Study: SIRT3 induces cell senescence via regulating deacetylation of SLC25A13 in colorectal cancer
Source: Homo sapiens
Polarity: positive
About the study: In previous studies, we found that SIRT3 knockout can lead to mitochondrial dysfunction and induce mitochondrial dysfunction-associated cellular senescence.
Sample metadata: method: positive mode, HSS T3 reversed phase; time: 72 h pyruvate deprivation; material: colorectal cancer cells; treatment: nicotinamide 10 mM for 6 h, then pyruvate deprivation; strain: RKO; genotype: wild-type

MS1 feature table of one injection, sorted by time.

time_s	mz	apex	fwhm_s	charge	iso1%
79	126.0216	2.6e6	6	-	-
79	104.1117	1.8e6	3	-	-
79	458.0075	1.8e6	2	-	-
79	104.0726	1.5e6	3	-	-
79	363.9268	1.3e6	3	-	-
79	126.0538	1.3e6	4	-	-
79	106.1111	1.3e6	3	-	-
79	396.0076	1.2e6	3	-	-
79	343.9421	1.2e6	3	-	-
79	230.0625	1.1e6	3	-	-
79	261.0100	1.0e6	5	-	-
79	262.0051	1.0e6	3	-	-
79	263.0723	9.2e5	5	-	-
79	299.9607	9.1e5	4	-	-
79	190.0702	8.5e5	2	-	-
79	461.9035	8.3e5	3	-	-
79	121.1220	8.3e5	7	-	-
79	273.9606	6.1e5	3	-	-
79	329.9219	4.3e5	3	-	-
80	311.9816	4.5e6	4	-	-
80	214.0052	3.4e6	3	-	-
80	289.9997	2.5e6	3	-	-
80	403.9451	2.5e6	4	-	-
80	333.9634	2.5e6	4	-	-
80	323.0099	2.4e6	4	-	-
80	271.9635	2.3e6	4	-	-
80	431.9400	1.6e6	3	-	-
80	337.0390	1.5e6	5	-	-
80	269.0384	1.3e6	4	-	-
80	249.9818	1.3e6	4	-	-
80	186.0155	1.1e6	3	-	-
80	315.0570	9.7e5	3	-	-
80	112.9997	9.3e5	7	-	-
80	247.0566	8.7e5	3	-	-
80	359.0206	7.7e5	3	-	-
80	90.0633	6.9e5	8	-	-
80	85.0480	6.5e5	4	-	-
80	115.0751	6.0e5	5	-	-
80	261.0357	5.6e5	3	-	-
80	108.0113	4.3e5	6	-	-
81	382.8637	3.9e6	4	-	-
81	283.0175	3.2e6	7	-	-
81	233.0620	1.9e6	7	-	-
81	278.8795	1.6e6	6	-	-
81	502.8223	1.1e6	3	-	-
81	196.9603	1.0e6	4	-	-
81	219.0465	8.9e5	4	-	-
81	153.0751	8.9e5	3	-	-
81	100.9885	8.7e5	5	-	-
81	212.0421	8.5e5	5	-	-
81	244.8951	5.7e5	3	-	-
81	380.9682	5.4e5	3	-	-
81	460.7594	5.0e5	6	-	-
81	163.0593	3.7e5	8	-	-
82	210.0161	2.6e6	3	-	-
82	240.9238	2.4e6	6	-	-
82	182.0474	2.3e6	3	-	-
82	324.0438	2.3e6	5	-	-
82	284.8874	2.0e6	6	-	-
82	302.0620	1.2e6	4	-	-
82	404.8456	1.1e6	5	-	-
82	284.0516	1.1e6	4	-	-
82	322.8608	9.9e5	5	-	-
82	360.8818	9.9e5	4	-	-
82	346.0257	9.3e5	8	-	-
82	132.1014	8.6e5	7	-	-
82	155.0097	8.4e5	3	-	-
82	176.9916	8.3e5	4	-	-
82	98.9873	7.5e5	5	-	-
82	398.8376	7.3e5	3	-	-
82	480.8401	7.1e5	3	-	-
82	336.8378	6.5e5	4	-	-
82	243.0253	5.1e5	3	-	-
82	76.0478	5.0e5	5	-	-
82	119.0848	5.0e5	12	-	-
82	440.8220	5.0e5	3	-	-
82	216.8796	4.4e5	3	-	-
82	380.8191	4.2e5	4	-	-
82	496.7360	3.9e5	4	-	-
82	120.0554	3.5e5	5	-	-
83	81.0702	4.8e6	38	-	-
83	320.8640	2.8e6	8	-	-
83	144.0649	2.4e6	6	-	-
83	258.8641	2.4e6	28	-	-
83	342.8459	2.3e6	8	-	-
83	138.0676	2.0e6	3	-	-
83	87.0805	1.8e6	8	-	-
83	260.8611	1.7e6	13	-	-
83	94.0653	1.4e6	3	-	-
83	253.0071	1.2e6	7	-	-
83	116.9945	1.1e6	6	-	-
83	95.0493	9.5e5	6	-	-
83	344.8427	6.7e5	4	-	-
83	436.7804	6.3e5	4	-	-
83	438.7772	5.8e5	4	-	-
83	274.9889	5.8e5	4	-	-
83	146.0523	5.6e5	6	-	-
83	135.0799	5.5e5	8	-	-
83	332.0724	5.0e5	3	-	-
83	91.0392	5.0e5	8	-	-
